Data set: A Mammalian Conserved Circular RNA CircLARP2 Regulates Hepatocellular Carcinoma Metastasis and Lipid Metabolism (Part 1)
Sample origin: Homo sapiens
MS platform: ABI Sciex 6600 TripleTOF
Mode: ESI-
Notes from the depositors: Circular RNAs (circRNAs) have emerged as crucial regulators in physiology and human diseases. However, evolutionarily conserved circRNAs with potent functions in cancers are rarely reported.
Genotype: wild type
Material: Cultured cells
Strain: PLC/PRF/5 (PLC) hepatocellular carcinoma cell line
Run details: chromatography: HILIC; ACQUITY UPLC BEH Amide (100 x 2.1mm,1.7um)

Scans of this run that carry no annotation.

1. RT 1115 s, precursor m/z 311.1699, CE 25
146.961 6
174.956 70
242.944 2
311.170 100

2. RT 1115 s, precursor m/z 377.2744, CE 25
77.979 10
104.953 100
112.985 25
240.928 21

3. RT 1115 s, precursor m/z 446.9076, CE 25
116.101 9
124.009 8
174.956 100
242.944 46
301.948 14
311.171 18

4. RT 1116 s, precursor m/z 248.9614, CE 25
112.985 100

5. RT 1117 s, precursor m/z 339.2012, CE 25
112.984 2
158.927 1
234.737 1
255.234 2
339.201 100

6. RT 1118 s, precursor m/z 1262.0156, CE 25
200.939 13
218.059 17
233.083 64
248.107 100
301.145 11
301.908 14
488.935 11
892.334 12
893.671 39
1262.017 42

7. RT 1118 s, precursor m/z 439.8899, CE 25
88.215 22
98.333 23
235.927 100
322.820 25

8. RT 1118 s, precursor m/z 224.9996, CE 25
89.024 100
112.985 17
113.060 13
123.902 11
131.012 9
141.912 41
157.011 61
157.049 7
157.086 11
214.945 6
217.800 7
225.002 8

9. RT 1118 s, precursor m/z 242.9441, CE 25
146.961 25
174.956 100

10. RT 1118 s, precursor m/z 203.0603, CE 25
105.944 4
114.938 25
118.966 12
128.136 5
156.999 9
157.830 4
158.894 5
159.893 5
160.893 17
161.013 100
203.060 36

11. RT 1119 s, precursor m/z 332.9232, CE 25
112.985 100
180.973 9
213.966 5
215.226 8
265.150 13

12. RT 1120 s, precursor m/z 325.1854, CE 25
104.953 2
189.007 2
217.120 1
224.799 1
251.887 1
306.915 1
325.185 100

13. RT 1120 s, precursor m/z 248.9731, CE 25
112.985 100
180.973 2
248.974 55

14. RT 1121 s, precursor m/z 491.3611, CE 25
129.057 86
161.658 97
194.818 100
418.635 100

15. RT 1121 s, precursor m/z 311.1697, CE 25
146.961 6
174.956 69
216.043 2
242.945 3
311.170 100

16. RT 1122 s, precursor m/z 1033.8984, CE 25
237.051 81
295.319 80
329.679 94
341.233 94
466.686 77
485.032 100
608.729 85
612.394 89
807.988 87

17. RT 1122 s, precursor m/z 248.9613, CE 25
112.985 100

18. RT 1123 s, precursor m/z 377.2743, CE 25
75.078 21
83.948 16
104.953 100
112.985 53
172.942 24
207.888 18

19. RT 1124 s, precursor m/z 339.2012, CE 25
82.046 1
98.888 1
112.985 3
119.946 2
158.928 1
159.945 2
203.937 4
266.073 1
339.201 100

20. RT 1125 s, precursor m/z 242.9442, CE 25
146.961 24
174.956 100

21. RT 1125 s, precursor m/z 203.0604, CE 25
114.938 25
115.920 5
116.939 6
118.966 8
132.916 4
156.999 6
158.893 4
158.998 5
159.893 4
160.892 24
161.013 100
161.894 4
182.905 3
203.060 28

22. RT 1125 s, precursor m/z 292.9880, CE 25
89.024 59
104.036 5
156.895 12
157.012 72
220.147 17
221.155 76
236.106 100

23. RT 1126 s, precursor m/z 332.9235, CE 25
112.985 100
119.847 3
180.973 8
196.887 4
200.230 3
215.226 5
233.872 3
265.148 18

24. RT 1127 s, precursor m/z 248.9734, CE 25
112.985 100
248.974 55

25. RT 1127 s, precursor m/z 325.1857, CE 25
102.955 1
104.953 4
121.943 2
144.904 1
189.008 3
265.149 1
325.186 100

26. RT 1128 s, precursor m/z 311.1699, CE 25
92.927 2
146.961 6
174.956 61
242.944 2
311.170 100

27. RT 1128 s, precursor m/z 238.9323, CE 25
102.956 100
112.985 8
170.944 2
195.139 2

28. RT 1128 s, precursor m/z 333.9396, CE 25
93.020 3
112.985 5
113.988 3
129.975 100
231.067 3
266.153 5

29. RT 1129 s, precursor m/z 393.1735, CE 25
104.953 8
121.943 8
144.903 11
189.008 24
205.106 7
214.019 16
321.904 9
325.186 100

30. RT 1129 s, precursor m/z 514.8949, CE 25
82.640 16
96.675 16
174.956 100
217.664 25
242.944 50

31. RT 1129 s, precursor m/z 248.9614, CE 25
112.985 100
180.973 2

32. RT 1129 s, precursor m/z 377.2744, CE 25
104.953 100
112.985 34
157.011 14
172.942 10
173.119 12
190.921 11
214.051 41
234.254 11
304.113 11
322.974 12
334.817 11
337.255 12
345.128 11

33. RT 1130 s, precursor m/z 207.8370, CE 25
82.496 6
85.929 7
103.920 20
123.011 9
123.946 16
125.873 42
127.870 71
147.324 7
157.863 34
159.860 69
162.839 23
162.983 9
163.847 100
163.986 24
165.994 16
194.167 7
207.837 16

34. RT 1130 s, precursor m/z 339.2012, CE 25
78.970 1
93.975 1
112.984 2
203.937 4
216.158 2
326.831 1
339.201 100

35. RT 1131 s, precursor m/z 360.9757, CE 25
89.024 28
157.011 100
221.156 48
236.106 89
293.177 67
324.384 14

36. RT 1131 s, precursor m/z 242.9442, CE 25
146.961 26
174.956 100
189.008 2

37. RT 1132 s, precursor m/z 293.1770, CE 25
89.024 51
112.985 7
157.011 67
206.810 7
220.147 18
221.155 83
236.106 100
293.179 51

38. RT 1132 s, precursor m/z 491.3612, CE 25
84.643 77
89.984 75
180.351 84
206.825 87
447.153 100

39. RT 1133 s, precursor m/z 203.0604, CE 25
114.938 28
115.920 5
118.965 9
157.000 8
158.928 6
158.996 5
160.892 27
161.013 100
161.895 6
203.061 35

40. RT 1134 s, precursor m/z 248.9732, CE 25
112.985 100
248.974 59

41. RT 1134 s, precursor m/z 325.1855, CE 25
81.085 1
104.953 2
144.904 1
189.009 2
215.236 2
321.676 1
325.185 100

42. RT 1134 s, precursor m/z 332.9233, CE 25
112.985 100
138.984 4
143.187 4
180.973 10
216.205 8
237.028 5
265.150 24

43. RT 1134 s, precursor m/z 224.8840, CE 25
89.024 86
112.985 15
113.060 10
123.901 25
131.012 8
141.912 54
156.896 18
157.012 100
157.050 16
157.087 21
164.895 8
178.783 8
215.110 17

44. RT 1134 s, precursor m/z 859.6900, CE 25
129.857 25
217.828 23
411.992 26
455.743 22
515.719 23
799.669 100

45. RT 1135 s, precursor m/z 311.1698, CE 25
146.961 4
174.956 52
216.089 1
242.945 1
311.170 100

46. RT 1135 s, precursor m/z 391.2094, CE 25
102.956 99
112.984 93
170.123 56
170.823 48
202.929 69
214.893 94
227.891 55
255.232 56
323.222 100

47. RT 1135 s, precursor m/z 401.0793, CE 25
112.985 100
180.972 15
264.878 11
313.100 18
331.110 33
354.897 10
357.092 33

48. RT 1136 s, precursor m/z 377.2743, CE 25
104.953 100
112.985 26
157.012 20
172.941 23
249.809 16

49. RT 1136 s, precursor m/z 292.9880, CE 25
89.024 44
112.985 5
121.140 4
125.935 4
156.895 9
157.011 43
220.147 18
221.155 58
236.106 100

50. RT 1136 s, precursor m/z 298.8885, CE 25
94.924 100
102.956 33
104.953 31
214.958 21
225.001 10
227.800 10
239.041 16
271.009 18

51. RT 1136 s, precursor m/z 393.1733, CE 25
188.894 12
189.009 22
192.933 7
237.007 9
245.874 8
325.186 100

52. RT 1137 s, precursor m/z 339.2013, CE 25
112.985 1
159.947 1
217.131 2
339.201 100

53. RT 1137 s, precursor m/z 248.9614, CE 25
112.985 100
180.973 3

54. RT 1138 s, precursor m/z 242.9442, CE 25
122.894 3
146.961 24
174.956 100

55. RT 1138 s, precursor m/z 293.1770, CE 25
89.023 64
156.895 10
157.011 60
171.080 6
220.148 19
221.155 74
236.106 100
293.179 61

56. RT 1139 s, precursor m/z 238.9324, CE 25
102.956 100
112.985 8
170.944 2
195.139 2

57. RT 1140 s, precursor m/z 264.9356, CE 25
96.959 9
111.022 4
112.985 100
196.960 5
215.188 4

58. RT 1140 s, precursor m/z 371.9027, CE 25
102.956 20
103.919 23
119.946 27
163.860 18
214.896 36
232.939 23
235.926 100
301.947 21

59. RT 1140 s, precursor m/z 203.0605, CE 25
99.925 6
114.938 26
115.920 9
116.939 10
118.966 8
138.085 4
145.087 5
146.961 5
156.999 5
158.997 5
160.893 28
161.013 100
161.894 7
167.032 5
203.061 36

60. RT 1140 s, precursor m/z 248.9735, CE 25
112.985 100
248.974 58

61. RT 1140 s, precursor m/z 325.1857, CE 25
102.956 1
104.953 3
121.943 2
144.903 1
182.994 1
189.009 4
215.230 1
215.249 1
250.301 1
265.149 1
311.733 1
323.403 1
325.186 100

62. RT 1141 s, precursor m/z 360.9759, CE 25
89.024 24
112.985 18
156.896 11
157.011 100
166.924 11
221.155 39
236.106 65
263.972 7
271.045 7
293.177 69
301.943 11
343.921 6

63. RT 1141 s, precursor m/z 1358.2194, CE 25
97.022 76
109.073 66
217.820 100
644.173 88
